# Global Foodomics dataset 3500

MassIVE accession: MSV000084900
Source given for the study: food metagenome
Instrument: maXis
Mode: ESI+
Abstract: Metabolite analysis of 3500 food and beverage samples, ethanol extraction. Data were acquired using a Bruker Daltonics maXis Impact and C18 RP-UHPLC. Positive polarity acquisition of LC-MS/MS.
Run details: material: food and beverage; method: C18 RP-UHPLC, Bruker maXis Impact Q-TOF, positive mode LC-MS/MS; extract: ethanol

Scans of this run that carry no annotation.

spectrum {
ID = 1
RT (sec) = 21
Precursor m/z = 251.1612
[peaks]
93.0451 ... 10;
114.1020 ... 7;
121.0391 ... 100;
122.0420 ... 6;
136.0744 ... 4;
137.0451 ... 13;
149.0707 ... 2;
188.0849 ... 3;
192.1131 ... 4;
234.0868 ... 3;
251.1578 ... 2
}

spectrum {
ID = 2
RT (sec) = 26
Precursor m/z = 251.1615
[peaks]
93.0438 ... 7;
114.1027 ... 5;
120.0820 ... 5;
121.0392 ... 100;
122.0431 ... 4;
123.0426 ... 6;
134.0589 ... 4;
136.0747 ... 13;
195.1128 ... 12
}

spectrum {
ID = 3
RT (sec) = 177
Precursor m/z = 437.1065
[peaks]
108.0440 ... 29;
124.0867 ... 32;
156.0100 ... 40;
157.0147 ... 5;
180.0431 ... 8;
186.0320 ... 27;
188.0263 ... 4;
204.0424 ... 41;
205.0431 ... 7;
206.0388 ... 4;
213.1113 ... 15;
213.9855 ... 6;
231.9946 ... 7;
279.0906 ... 97;
280.0936 ... 15;
281.0868 ... 7;
298.0662 ... 27;
307.0650 ... 7;
317.0365 ... 49;
318.0408 ... 7;
335.0479 ... 90;
336.0505 ... 9;
337.0507 ... 6;
353.0596 ... 51;
354.0611 ... 9;
371.0698 ... 100;
372.0723 ... 18;
373.0678 ... 7;
374.1400 ... 6
}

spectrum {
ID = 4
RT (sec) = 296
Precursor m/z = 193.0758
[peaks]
95.0611 ... 83;
96.0677 ... 74;
107.0458 ... 25;
123.0793 ... 100;
135.0435 ... 58;
156.0666 ... 24
}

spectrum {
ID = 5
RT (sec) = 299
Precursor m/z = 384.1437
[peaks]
91.0535 ... 2;
105.0320 ... 4;
115.0543 ... 2;
146.0599 ... 3;
158.0599 ... 9;
191.0857 ... 12;
192.0905 ... 2;
193.0990 ... 4;
198.1022 ... 8;
203.0859 ... 3;
208.1117 ... 4;
214.0968 ... 5;
218.0948 ... 3;
219.0810 ... 6;
236.1068 ... 27;
237.1109 ... 5;
246.0911 ... 8;
264.1015 ... 100;
265.1043 ... 12
}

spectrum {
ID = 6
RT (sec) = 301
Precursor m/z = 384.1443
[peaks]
91.0535 ... 5;
105.0333 ... 7;
115.0545 ... 3;
146.0583 ... 4;
158.0594 ... 13;
159.0641 ... 2;
191.0858 ... 17;
192.0894 ... 3;
193.1005 ... 5;
203.0834 ... 3;
208.1121 ... 3;
218.0954 ... 5;
219.0811 ... 8;
236.1057 ... 32;
237.1089 ... 5;
246.0911 ... 12;
247.0916 ... 2;
264.1013 ... 100;
265.1037 ... 15;
266.1096 ... 3;
274.0847 ... 2
}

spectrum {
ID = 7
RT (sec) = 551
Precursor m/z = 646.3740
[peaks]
236.1028 ... 4;
264.1022 ... 100;
265.1046 ... 19;
337.2762 ... 5;
384.1433 ... 26;
385.1476 ... 7
}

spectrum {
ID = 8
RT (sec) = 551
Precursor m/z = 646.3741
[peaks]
236.1057 ... 4;
263.1187 ... 4;
264.1024 ... 100;
265.1044 ... 18;
266.1057 ... 3;
337.2762 ... 3;
366.1424 ... 2;
384.1448 ... 18;
385.1408 ... 5
}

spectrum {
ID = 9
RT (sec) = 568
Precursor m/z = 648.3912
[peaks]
202.0507 ... 2;
236.1048 ... 4;
237.1091 ... 2;
263.1204 ... 3;
264.1014 ... 100;
265.1042 ... 18;
266.1061 ... 2;
339.2903 ... 25;
340.2991 ... 6;
367.2843 ... 5;
384.1452 ... 22;
385.1493 ... 5
}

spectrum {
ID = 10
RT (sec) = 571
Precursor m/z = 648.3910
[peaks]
236.1062 ... 4;
263.1172 ... 6;
264.1020 ... 100;
265.1055 ... 20;
339.2892 ... 6;
384.1440 ... 30;
385.1480 ... 7
}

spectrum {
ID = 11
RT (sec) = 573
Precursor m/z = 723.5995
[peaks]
723.6022 ... 100
}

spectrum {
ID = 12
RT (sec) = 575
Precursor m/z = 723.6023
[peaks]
723.6018 ... 100
}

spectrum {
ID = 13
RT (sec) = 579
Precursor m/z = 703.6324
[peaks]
184.0731 ... 25;
185.0773 ... 2;
355.2983 ... 3;
384.2868 ... 2;
384.3258 ... 19;
385.3286 ... 9;
386.3310 ... 1;
401.3501 ... 10;
402.3537 ... 4;
417.3480 ... 1;
418.3485 ... 2;
665.5948 ... 3;
666.5977 ... 3;
682.5968 ... 2;
703.6325 ... 100
}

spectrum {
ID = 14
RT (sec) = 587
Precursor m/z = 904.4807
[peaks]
104.1070 ... 4;
184.0733 ... 5;
283.9958 ... 2;
303.9850 ... 5;
305.9809 ... 100;
306.9832 ... 19;
307.9881 ... 4;
599.5170 ... 3;
804.5457 ... 2;
901.7268 ... 8;
902.4836 ... 4;
902.7162 ... 5;
904.4778 ... 55
}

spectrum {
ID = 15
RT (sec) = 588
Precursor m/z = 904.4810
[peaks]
184.0712 ... 4;
263.2411 ... 3;
289.9787 ... 3;
303.9854 ... 7;
305.9806 ... 100;
306.9814 ... 18;
307.9864 ... 5;
599.5071 ... 6;
600.5028 ... 3;
623.4951 ... 3;
625.2343 ... 4;
786.5042 ... 3;
901.7298 ... 11;
902.4786 ... 4;
902.7237 ... 7;
904.4769 ... 61
}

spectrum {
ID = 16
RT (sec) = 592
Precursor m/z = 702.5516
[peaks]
184.0734 ... 31;
247.2431 ... 6;
258.2420 ... 10;
259.2451 ... 4;
264.2694 ... 17;
268.2641 ... 6;
278.1188 ... 14;
282.2789 ... 33;
283.2796 ... 10;
300.2863 ... 4;
384.3258 ... 10;
401.3519 ... 10;
504.4758 ... 7;
522.4876 ... 100;
523.4946 ... 37;
524.4981 ... 7;
540.5033 ... 25;
541.5015 ... 6;
601.5036 ... 6;
665.5940 ... 5
}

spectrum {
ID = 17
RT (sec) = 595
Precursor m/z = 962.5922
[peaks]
184.0740 ... 2;
575.5059 ... 5;
681.3503 ... 9;
683.3593 ... 6;
684.3615 ... 4;
804.5521 ... 3;
962.5919 ... 100
}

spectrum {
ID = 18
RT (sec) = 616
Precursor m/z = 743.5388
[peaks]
95.0860 ... 3;
121.1006 ... 3;
135.1176 ... 2;
149.1321 ... 2;
163.1478 ... 3;
184.0736 ... 48;
263.2371 ... 4;
265.2521 ... 6;
306.2790 ... 3;
308.2905 ... 2;
337.2742 ... 3;
339.2920 ... 2;
599.4976 ... 10;
600.5003 ... 3;
601.5201 ... 100;
602.5242 ... 40;
603.5286 ... 13
}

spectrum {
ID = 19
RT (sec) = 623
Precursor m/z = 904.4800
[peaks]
104.1072 ... 3;
286.9910 ... 3;
289.9828 ... 4;
303.9861 ... 10;
305.9799 ... 100;
306.9791 ... 17;
307.9857 ... 5;
597.4908 ... 3;
599.5127 ... 5;
738.5021 ... 3;
901.7278 ... 17;
902.4755 ... 4;
902.7239 ... 12;
904.4778 ... 39
}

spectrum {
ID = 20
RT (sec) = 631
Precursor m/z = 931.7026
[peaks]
317.2144 ... 2;
319.2308 ... 3;
635.4680 ... 3;
636.4717 ... 3;
637.4830 ... 4;
651.4602 ... 3;
766.5413 ... 2;
931.7026 ... 100
}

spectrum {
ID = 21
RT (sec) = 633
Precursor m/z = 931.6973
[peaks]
317.2061 ... 2;
319.2218 ... 3;
635.4657 ... 5;
637.4824 ... 4;
638.4875 ... 4;
651.4569 ... 4;
652.4722 ... 2;
931.7032 ... 100
}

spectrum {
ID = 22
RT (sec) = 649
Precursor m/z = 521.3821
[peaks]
411.3497 ... 24;
521.3818 ... 100
}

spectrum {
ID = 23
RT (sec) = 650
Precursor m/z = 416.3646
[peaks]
123.0782 ... 3;
135.0803 ... 2;
149.0963 ... 2;
150.0676 ... 13;
151.0751 ... 100;
152.0798 ... 13;
164.0829 ... 3;
177.0902 ... 10;
191.1064 ... 17;
192.1110 ... 2;
205.1219 ... 6;
416.3648 ... 18
}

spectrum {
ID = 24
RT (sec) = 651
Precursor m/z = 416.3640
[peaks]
122.0725 ... 4;
123.0822 ... 3;
135.0802 ... 2;
137.0615 ... 3;
138.0686 ... 3;
150.0674 ... 21;
151.0753 ... 100;
152.0807 ... 21;
164.0836 ... 4;
177.0893 ... 12;
191.1072 ... 13;
192.1123 ... 3;
416.3637 ... 18
}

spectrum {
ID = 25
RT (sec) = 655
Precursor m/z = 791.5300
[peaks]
184.0727 ... 17;
195.0015 ... 2;
199.0201 ... 2;
507.2910 ... 2;
511.2894 ... 4;
512.2891 ... 2;
535.2867 ... 8;
536.2964 ... 3;
615.4981 ... 4;
616.4995 ... 2;
619.5341 ... 6;
620.5323 ... 10;
621.4869 ... 1;
621.5262 ... 3;
657.5093 ... 2;
788.6249 ... 2;
789.6230 ... 2;
791.5295 ... 100
}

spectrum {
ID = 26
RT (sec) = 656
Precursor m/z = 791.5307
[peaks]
184.0726 ... 12;
185.0762 ... 1;
195.0024 ... 1;
199.0227 ... 2;
313.2719 ... 1;
337.2737 ... 1;
483.2910 ... 2;
491.2971 ... 1;
507.2972 ... 1;
511.2886 ... 6;
512.2910 ... 2;
535.2889 ... 9;
536.2963 ... 3;
599.5086 ... 1;
615.4966 ... 3;
616.4977 ... 1;
617.5061 ... 1;
619.5298 ... 4;
620.5346 ... 4;
621.5349 ... 1;
657.5243 ... 1;
788.6135 ... 1;
789.5521 ... 1;
789.6171 ... 1;
791.5302 ... 100
}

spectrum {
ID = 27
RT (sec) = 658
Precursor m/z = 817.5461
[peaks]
184.0737 ... 6;
535.2897 ... 11;
537.3020 ... 7;
641.5105 ... 4;
642.5079 ... 3;
815.4711 ... 2;
817.5451 ... 100
}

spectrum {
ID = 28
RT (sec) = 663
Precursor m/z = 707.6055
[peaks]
705.5071 ... 1;
707.6062 ... 100
}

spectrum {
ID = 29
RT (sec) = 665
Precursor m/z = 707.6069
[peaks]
705.5333 ... 1;
705.5927 ... 4;
707.6071 ... 100
}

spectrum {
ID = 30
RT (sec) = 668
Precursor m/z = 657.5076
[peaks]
657.5070 ... 100
}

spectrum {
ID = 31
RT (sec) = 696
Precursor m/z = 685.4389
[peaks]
264.2691 ... 19;
265.2543 ... 11;
282.2795 ... 37;
300.2908 ... 12;
648.6356 ... 9;
666.6431 ... 31;
667.6432 ... 19;
683.4344 ... 6;
683.5861 ... 5;
685.4348 ... 100
}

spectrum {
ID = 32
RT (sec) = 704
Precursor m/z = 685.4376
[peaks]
685.3535 ... 2;
685.4359 ... 100
}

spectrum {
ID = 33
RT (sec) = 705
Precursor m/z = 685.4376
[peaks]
685.4368 ... 100
}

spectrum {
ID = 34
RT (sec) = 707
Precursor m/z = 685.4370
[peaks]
685.4368 ... 100
}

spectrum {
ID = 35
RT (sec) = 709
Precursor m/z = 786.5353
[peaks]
123.0893 ... 5;
124.0866 ... 100;
125.0832 ... 36;
127.0867 ... 9;
184.0717 ... 42;
185.0759 ... 6;
495.2685 ... 6;
551.3300 ... 6;
607.3872 ... 6;
663.4524 ... 6;
783.5829 ... 4
}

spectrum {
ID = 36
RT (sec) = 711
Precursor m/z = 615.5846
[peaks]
613.5540 ... 3;
615.5793 ... 100
}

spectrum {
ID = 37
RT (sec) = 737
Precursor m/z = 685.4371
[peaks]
684.4495 ... 3;
685.4363 ... 100;
685.5624 ... 3
}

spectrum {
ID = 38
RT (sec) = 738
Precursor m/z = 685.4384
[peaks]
685.4362 ... 100;
685.6147 ... 3
}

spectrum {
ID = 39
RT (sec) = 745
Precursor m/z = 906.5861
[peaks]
264.1021 ... 10;
286.0840 ... 32;
287.0909 ... 3;
332.0908 ... 14;
333.0919 ... 3;
365.2698 ... 3;
384.1458 ... 8;
385.1516 ... 2;
575.5073 ... 13;
576.5095 ... 3;
597.4897 ... 8;
903.5634 ... 3;
906.5891 ... 100
}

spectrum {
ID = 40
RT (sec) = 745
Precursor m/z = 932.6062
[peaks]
263.2410 ... 1;
286.0852 ... 23;
287.0843 ... 4;
332.0916 ... 11;
333.0918 ... 2;
335.2188 ... 2;
601.5179 ... 8;
602.5214 ... 4;
603.5327 ... 2;
623.5038 ... 6;
624.5087 ... 3;
650.3552 ... 1;
652.3644 ... 2;
837.5145 ... 1;
928.5689 ... 4;
929.5710 ... 7;
930.5813 ... 3;
932.6046 ... 100
}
